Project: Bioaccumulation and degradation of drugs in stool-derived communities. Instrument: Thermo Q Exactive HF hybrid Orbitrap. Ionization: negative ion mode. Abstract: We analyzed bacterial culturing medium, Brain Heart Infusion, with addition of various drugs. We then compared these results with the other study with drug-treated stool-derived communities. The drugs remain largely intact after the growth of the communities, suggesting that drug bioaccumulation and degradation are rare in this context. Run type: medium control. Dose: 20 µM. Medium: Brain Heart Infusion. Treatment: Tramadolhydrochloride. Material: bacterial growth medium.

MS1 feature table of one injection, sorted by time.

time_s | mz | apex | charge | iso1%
168 | 364.118 | 1.9e5 | - | -
168 | 339.087 | 1.8e5 | - | -
168 | 308.045 | 1.4e5 | - | -
168 | 373.173 | 1.5e6 | 1 | 14
168 | 392.114 | 1.4e6 | - | -
168 | 74.024 | 1.3e6 | - | -
168 | 499.253 | 1.3e6 | 1 | 26
168 | 290.136 | 1.0e6 | - | -
168 | 304.151 | 9.7e5 | - | -
168 | 72.008 | 7.4e5 | - | -
168 | 429.199 | 6.9e5 | - | -
168 | 238.987 | 6.1e5 | - | -
168 | 182.996 | 4.3e5 | - | -
168 | 447.210 | 3.9e5 | - | -
168 | 191.002 | 3.3e5 | - | -
168 | 295.094 | 3.3e5 | - | -
168 | 105.031 | 3.1e5 | - | -
168 | 180.077 | 3.1e5 | - | -
168 | 474.221 | 2.5e5 | - | -
168 | 435.236 | 2.5e5 | - | -
168 | 381.153 | 2.4e5 | - | -
168 | 331.178 | 2.3e5 | - | -
168 | 529.263 | 2.0e5 | - | -
168 | 211.001 | 2.0e5 | - | -
168 | 379.136 | 1.7e5 | - | -
168 | 344.147 | 1.5e5 | - | -
169 | 403.149 | 1.0e6 | - | -
169 | 389.168 | 7.5e5 | - | -
169 | 546.735 | 7.1e5 | - | -
169 | 246.109 | 7.0e5 | - | -
169 | 586.285 | 6.1e5 | - | -
169 | 604.248 | 5.7e5 | - | -
169 | 445.194 | 3.5e5 | - | -
169 | 658.306 | 1.9e5 | - | -
169 | 132.923 | 1.8e5 | - | -
169 | 87.008 | 1.0e6 | - | -
169 | 195.992 | 7.5e5 | - | -
169 | 145.551 | 7.2e5 | - | -
169 | 146.542 | 7.1e5 | - | -
169 | 183.970 | 7.0e5 | - | -
169 | 88.987 | 7.0e5 | - | -
169 | 293.099 | 6.5e5 | - | -
169 | 383.115 | 6.2e5 | - | -
169 | 297.086 | 5.6e5 | - | -
169 | 279.018 | 5.5e5 | - | -
169 | 629.309 | 5.4e5 | - | -
169 | 399.054 | 5.1e5 | - | -
169 | 502.216 | 4.8e5 | - | -
169 | 95.024 | 4.4e5 | - | -
169 | 132.042 | 4.3e5 | - | -
169 | 85.028 | 4.1e5 | - | -
169 | 365.156 | 3.6e5 | - | -
169 | 446.168 | 3.2e5 | - | -
169 | 191.763 | 3.1e5 | - | -
169 | 261.073 | 2.7e5 | - | -
169 | 94.994 | 2.7e5 | - | -
169 | 335.146 | 2.5e5 | - | -
169 | 357.226 | 2.3e5 | - | -
169 | 328.152 | 2.0e5 | - | -
169 | 261.109 | 1.9e5 | - | -
169 | 516.231 | 1.6e5 | - | -
169 | 457.194 | 1.5e5 | - | -
170 | 280.104 | 1.5e6 | - | -
170 | 147.042 | 1.3e6 | - | -
170 | 245.971 | 1.2e6 | - | -
170 | 138.984 | 1.2e6 | - | -
170 | 191.009 | 9.5e5 | - | -
170 | 374.169 | 9.0e5 | - | -
170 | 315.081 | 7.6e5 | - | -
170 | 201.981 | 6.1e5 | - | -
170 | 253.013 | 5.4e5 | - | -
170 | 329.220 | 4.7e5 | - | -
170 | 345.050 | 4.3e5 | - | -
170 | 393.994 | 4.0e5 | - | -
170 | 160.061 | 3.8e5 | - | -
170 | 190.280 | 3.5e5 | - | -
170 | 303.962 | 3.4e5 | - | -
170 | 419.131 | 3.3e5 | - | -
170 | 629.281 | 2.5e5 | - | -
170 | 247.039 | 2.2e5 | - | -
170 | 199.072 | 1.9e5 | - | -
170 | 248.077 | 1.7e5 | - | -
170 | 239.077 | 1.5e6 | - | -
170 | 417.163 | 1.1e6 | - | -
170 | 193.035 | 7.6e5 | - | -
170 | 345.142 | 6.3e5 | - | -
170 | 602.195 | 5.5e5 | - | -
170 | 443.080 | 4.4e5 | - | -
170 | 404.187 | 2.8e5 | - | -
170 | 289.068 | 2.2e5 | - | -
170 | 368.194 | 2.0e5 | - | -
170 | 333.093 | 1.7e5 | - | -
170 | 174.088 | 1.2e6 | - | -
170 | 393.152 | 1.1e6 | - | -
170 | 343.210 | 9.4e5 | - | -
170 | 456.210 | 5.9e5 | 1 | 36
170 | 337.126 | 3.9e5 | - | -
170 | 474.185 | 1.8e5 | - | -
171 | 318.131 | 1.4e6 | 1 | 14
171 | 202.083 | 8.7e5 | - | -
171 | 308.099 | 6.6e5 | - | -
171 | 324.168 | 3.5e5 | - | -
171 | 343.235 | 3.1e5 | - | -
171 | 190.035 | 2.6e5 | - | -
171 | 416.179 | 2.0e5 | - | -
171 | 711.405 | 1.6e5 | - | -
171 | 313.152 | 1.5e5 | - | -
171 | 523.325 | 1.2e6 | 1 | 29
171 | 171.006 | 7.7e5 | - | -
171 | 293.049 | 4.8e5 | - | -
171 | 235.076 | 4.4e5 | - | -
171 | 423.152 | 2.8e5 | - | -
171 | 499.180 | 2.3e5 | - | -
171 | 180.059 | 1.9e5 | - | -
171 | 319.115 | 1.9e5 | - | -
172 | 315.204 | 1.0e6 | 1 | 15
172 | 191.011 | 7.6e5 | - | -
172 | 87.008 | 7.2e5 | - | -
172 | 276.120 | 7.0e5 | - | -
172 | 559.199 | 5.0e5 | - | -
172 | 701.275 | 4.2e5 | - | -
172 | 513.123 | 3.9e5 | - | -
172 | 601.211 | 3.0e5 | - | -
172 | 415.184 | 2.0e5 | - | -
172 | 291.120 | 1.8e5 | - | -
172 | 377.086 | 1.4e6 | - | -
172 | 547.227 | 1.3e6 | 2 | 57
172 | 589.210 | 1.3e6 | - | -
172 | 545.184 | 1.2e6 | 1 | 27
172 | 431.104 | 1.2e6 | 1 | 24
172 | 228.064 | 8.5e5 | - | -
172 | 729.232 | 8.2e5 | - | -
172 | 96.778 | 5.9e5 | - | -
172 | 250.093 | 5.8e5 | - | -
172 | 373.192 | 5.3e5 | - | -
172 | 415.231 | 5.1e5 | - | -
172 | 96.780 | 4.7e5 | - | -
172 | 459.045 | 4.4e5 | - | -
172 | 473.163 | 4.1e5 | - | -
172 | 401.168 | 4.0e5 | - | -
172 | 385.173 | 3.9e5 | - | -
172 | 600.299 | 3.5e5 | - | -
172 | 537.168 | 3.5e5 | - | -
172 | 379.083 | 3.3e5 | - | -
172 | 504.231 | 3.2e5 | - | -
172 | 475.131 | 3.2e5 | - | -
172 | 311.038 | 3.1e5 | - | -
172 | 122.072 | 3.1e5 | - | -
172 | 168.042 | 2.7e5 | - | -
172 | 416.251 | 2.6e5 | - | -
172 | 358.173 | 2.5e5 | - | -
172 | 557.258 | 2.2e5 | - | -
172 | 592.210 | 2.2e5 | - | -
172 | 166.062 | 2.1e5 | - | -
172 | 320.146 | 2.0e5 | - | -
172 | 159.077 | 2.0e5 | - | -
172 | 304.145 | 1.8e5 | - | -
172 | 533.137 | 1.8e5 | - | -
172 | 532.189 | 1.7e5 | - | -
172 | 292.067 | 1.6e5 | - | -
172 | 589.682 | 1.6e5 | - | -
172 | 521.173 | 1.6e5 | - | -
172 | 218.030 | 1.5e5 | - | -
172 | 618.237 | 1.5e5 | - | -
172 | 117.074 | 1.5e5 | - | -
172 | 321.130 | 1.4e5 | - | -
173 | 403.184 | 1.4e6 | - | -
173 | 354.178 | 9.6e5 | - | -
173 | 722.301 | 6.5e5 | 1 | 47
173 | 598.285 | 5.3e5 | - | -
173 | 414.200 | 4.9e5 | - | -
173 | 167.997 | 4.4e5 | - | -
173 | 173.926 | 2.7e5 | - | -
173 | 395.131 | 1.9e5 | - | -
173 | 166.965 | 1.8e5 | - | -
173 | 190.928 | 1.5e5 | - | -
173 | 441.034 | 1.4e5 | - | -
173 | 433.194 | 9.9e5 | - | -
173 | 323.029 | 9.0e5 | - | -
173 | 518.173 | 6.8e5 | - | -
173 | 304.115 | 6.3e5 | - | -
173 | 419.179 | 5.1e5 | - | -
173 | 329.147 | 3.7e5 | - | -
173 | 276.139 | 3.0e5 | - | -
173 | 543.690 | 2.9e5 | - | -
173 | 396.189 | 2.7e5 | - | -
173 | 373.221 | 2.4e5 | - | -
173 | 447.173 | 2.3e5 | - | -
173 | 375.152 | 2.3e5 | - | -
173 | 422.178 | 2.3e5 | - | -
173 | 412.257 | 1.6e5 | - | -
173 | 515.266 | 1.5e5 | - | -
173 | 446.190 | 1.3e5 | - | -
173 | 473.091 | 6.7e5 | - | -
173 | 178.072 | 5.8e5 | - | -
173 | 544.226 | 4.9e5 | - | -
173 | 460.205 | 4.2e5 | 1 | 31
173 | 587.268 | 3.0e5 | - | -
173 | 343.162 | 2.6e5 | - | -
173 | 348.141 | 2.4e5 | - | -
173 | 329.195 | 2.3e5 | - | -
173 | 487.216 | 2.3e5 | - | -
173 | 547.288 | 2.2e5 | - | -
173 | 400.231 | 2.2e5 | - | -
173 | 548.104 | 1.6e5 | - | -
174 | 115.003 | 1.1e6 | - | -
174 | 246.109 | 8.3e5 | - | -
174 | 253.131 | 7.2e5 | - | -
174 | 185.056 | 5.0e5 | - | -
174 | 677.339 | 4.4e5 | 1 | 32
174 | 206.067 | 4.4e5 | - | -
174 | 405.071 | 3.6e5 | - | -
174 | 131.604 | 1.9e5 | - | -
174 | 132.457 | 1.9e5 | - | -
174 | 161.056 | 9.4e5 | - | -
174 | 134.034 | 7.7e5 | - | -
174 | 114.019 | 5.3e5 | - | -
174 | 371.157 | 3.7e5 | - | -
174 | 133.027 | 3.7e5 | - | -
174 | 198.991 | 3.4e5 | - | -
174 | 197.894 | 3.2e5 | - | -
174 | 236.023 | 2.9e5 | - | -
174 | 543.243 | 2.3e5 | - | -
174 | 279.018 | 1.9e5 | - | -
174 | 310.152 | 1.6e5 | - | -
174 | 544.192 | 1.6e5 | - | -
175 | 483.294 | 1.1e6 | 1 | 31
175 | 158.925 | 5.8e5 | - | -
175 | 308.162 | 5.2e5 | - | -
175 | 294.928 | 5.0e5 | - | -
175 | 257.125 | 4.9e5 | - | -
175 | 373.065 | 3.9e5 | - | -
175 | 301.044 | 3.2e5 | - | -
175 | 355.103 | 2.8e5 | - | -
175 | 204.014 | 2.8e5 | - | -
175 | 178.884 | 2.2e5 | - | -
175 | 485.201 | 2.1e5 | - | -
175 | 370.150 | 1.9e5 | - | -
175 | 322.045 | 1.5e6 | - | -
175 | 196.950 | 1.2e6 | - | -
175 | 342.143 | 7.7e5 | - | -
175 | 202.083 | 7.0e5 | - | -
175 | 443.632 | 6.1e5 | 2 | 42
175 | 164.956 | 4.8e5 | - | -
175 | 581.271 | 4.5e5 | - | -
175 | 420.022 | 4.4e5 | - | -
175 | 264.147 | 4.0e5 | - | -
175 | 257.114 | 3.9e5 | - | -
175 | 559.238 | 3.6e5 | - | -
175 | 178.940 | 3.4e5 | - | -
175 | 401.108 | 3.3e5 | - | -
175 | 272.089 | 3.2e5 | - | -
175 | 331.055 | 3.1e5 | - | -
175 | 238.002 | 2.9e5 | - | -
175 | 97.237 | 2.7e5 | - | -
175 | 96.701 | 2.6e5 | - | -
175 | 112.936 | 2.6e5 | - | -
175 | 443.191 | 2.2e5 | - | -
175 | 364.066 | 1.9e5 | - | -
175 | 314.906 | 1.8e5 | - | -
175 | 152.002 | 1.5e5 | - | -
175 | 303.131 | 8.6e5 | - | -
175 | 190.974 | 8.3e5 | - | -
175 | 301.188 | 3.4e5 | - | -
175 | 412.113 | 2.9e5 | - | -
175 | 216.928 | 2.6e5 | - | -
175 | 401.216 | 1.6e5 | - | -
176 | 87.008 | 7.7e5 | - | -
176 | 460.028 | 6.2e5 | - | -
176 | 210.962 | 3.4e5 | - | -
176 | 199.001 | 3.3e5 | - | -
176 | 406.076 | 3.2e5 | - | -
176 | 277.033 | 3.0e5 | - | -
176 | 270.157 | 2.8e5 | - | -
176 | 203.019 | 2.5e5 | - | -
176 | 372.081 | 2.5e5 | - | -
176 | 376.136 | 2.2e5 | - | -
176 | 330.071 | 2.0e5 | - | -
176 | 274.105 | 1.3e6 | - | -
176 | 369.058 | 8.4e5 | - | -
176 | 300.049 | 5.6e5 | - | -
176 | 433.158 | 4.2e5 | - | -
176 | 423.163 | 4.1e5 | 2 | 48
176 | 297.083 | 2.4e5 | - | -
176 | 248.078 | 2.3e5 | - | -
176 | 479.146 | 2.2e5 | - | -
176 | 218.067 | 1.7e5 | - | -
177 | 445.193 | 1.5e6 | - | -
177 | 328.174 | 7.3e5 | - | -
177 | 444.247 | 6.4e5 | - | -
177 | 268.055 | 6.4e5 | - | -
177 | 543.170 | 5.9e5 | - | -
177 | 673.270 | 5.7e5 | - | -
177 | 236.077 | 5.4e5 | - | -
177 | 362.121 | 4.2e5 | - | -
177 | 293.099 | 3.5e5 | - | -
177 | 262.104 | 3.0e5 | - | -
177 | 251.115 | 2.6e5 | - | -
177 | 404.131 | 2.5e5 | - | -
177 | 307.115 | 2.3e5 | - | -
177 | 405.163 | 1.5e5 | - | -
177 | 439.195 | 1.4e5 | - | -
177 | 188.067 | 1.6e6 | - | -
177 | 308.099 | 1.5e6 | 1 | 12
177 | 246.073 | 1.4e6 | - | -
177 | 259.105 | 1.2e6 | - | -
177 | 266.088 | 1.2e6 | - | -
177 | 156.077 | 1.1e6 | - | -
177 | 345.214 | 1.1e6 | - | -
177 | 292.115 | 1.0e6 | - | -
177 | 567.334 | 8.3e5 | - | -
177 | 195.051 | 8.2e5 | - | -
177 | 619.305 | 7.3e5 | 1 | 26
177 | 180.148 | 7.1e5 | - | -
177 | 155.059 | 7.1e5 | - | -
177 | 420.174 | 5.3e5 | - | -
177 | 93.045 | 4.6e5 | - | -
177 | 250.093 | 4.4e5 | - | -
177 | 351.141 | 4.3e5 | - | -
177 | 317.110 | 4.1e5 | - | -
177 | 110.072 | 3.8e5 | - | -
177 | 175.072 | 3.2e5 | - | -
177 | 673.317 | 3.1e5 | - | -
177 | 137.035 | 2.8e5 | - | -
177 | 531.278 | 2.7e5 | - | -
177 | 430.230 | 2.7e5 | - | -
177 | 379.136 | 2.7e5 | - | -
177 | 108.056 | 2.1e5 | - | -
177 | 132.923 | 1.7e5 | - | -
177 | 172.465 | 1.6e5 | - | -
177 | 386.241 | 1.6e5 | - | -
177 | 173.746 | 1.6e5 | - | -
177 | 501.268 | 1.5e5 | - | -
177 | 220.082 | 1.4e5 | - | -
178 | 242.151 | 1.1e6 | 1 | 13
178 | 280.104 | 7.6e5 | - | -
178 | 239.115 | 6.3e5 | - | -
178 | 289.115 | 4.9e5 | - | -
178 | 472.205 | 4.7e5 | - | -
178 | 387.152 | 4.2e5 | - | -
178 | 361.137 | 4.0e5 | - | -
178 | 376.101 | 3.8e5 | - | -
178 | 372.225 | 3.8e5 | - | -
178 | 460.242 | 3.5e5 | - | -
178 | 505.179 | 3.4e5 | - | -
178 | 402.236 | 2.9e5 | - | -
178 | 455.263 | 2.5e5 | - | -
178 | 473.273 | 2.0e5 | - | -
178 | 459.257 | 1.9e5 | - | -
178 | 416.215 | 1.8e5 | - | -
178 | 105.018 | 1.4e5 | - | -
178 | 425.179 | 1.3e5 | - | -
178 | 368.158 | 1.3e5 | - | -
178 | 260.089 | 1.6e6 | 1 | 10
178 | 243.062 | 1.3e6 | - | -
178 | 215.067 | 1.1e6 | - | -
178 | 211.083 | 1.1e6 | - | -
178 | 287.173 | 9.2e5 | - | -
178 | 171.041 | 8.6e5 | - | -
178 | 162.040 | 7.6e5 | - | -
178 | 116.928 | 7.3e5 | - | -
178 | 290.099 | 6.9e5 | - | -
178 | 325.162 | 6.5e5 | - | -
178 | 388.147 | 6.5e5 | - | -
178 | 406.220 | 6.3e5 | 1 | 18
178 | 358.210 | 5.8e5 | - | -
178 | 189.051 | 5.2e5 | - | -
178 | 359.194 | 5.2e5 | - | -
178 | 153.148 | 4.9e5 | - | -
178 | 320.110 | 4.8e5 | - | -
178 | 115.920 | 4.7e5 | - | -
178 | 516.279 | 4.6e5 | - | -
178 | 367.136 | 3.9e5 | - | -
178 | 382.173 | 3.6e5 | - | -
178 | 388.220 | 3.4e5 | - | -
178 | 146.095 | 3.4e5 | - | -
178 | 305.018 | 3.3e5 | - | -
178 | 340.163 | 3.2e5 | - | -
178 | 331.126 | 3.2e5 | - | -
178 | 276.084 | 3.1e5 | - | -
178 | 296.136 | 2.9e5 | - | -
178 | 420.236 | 2.6e5 | - | -
178 | 165.040 | 2.5e5 | - | -
178 | 326.147 | 2.3e5 | - | -
178 | 391.147 | 2.3e5 | - | -
178 | 408.199 | 2.0e5 | - | -
178 | 432.246 | 1.9e5 | - | -
178 | 432.173 | 1.9e5 | - | -
178 | 248.089 | 1.9e5 | - | -
178 | 367.173 | 1.8e5 | - | -
178 | 349.136 | 1.8e5 | - | -
178 | 135.029 | 1.7e5 | - | -
178 | 117.928 | 1.5e5 | - | -
178 | 531.205 | 1.5e5 | - | -
178 | 247.130 | 1.5e5 | - | -
178 | 529.701 | 1.4e5 | - | -
178 | 394.147 | 1.4e5 | - | -
178 | 460.224 | 6.4e5 | 1 | 29
178 | 337.125 | 6.2e5 | - | -
178 | 492.294 | 5.4e5 | 1 | 28
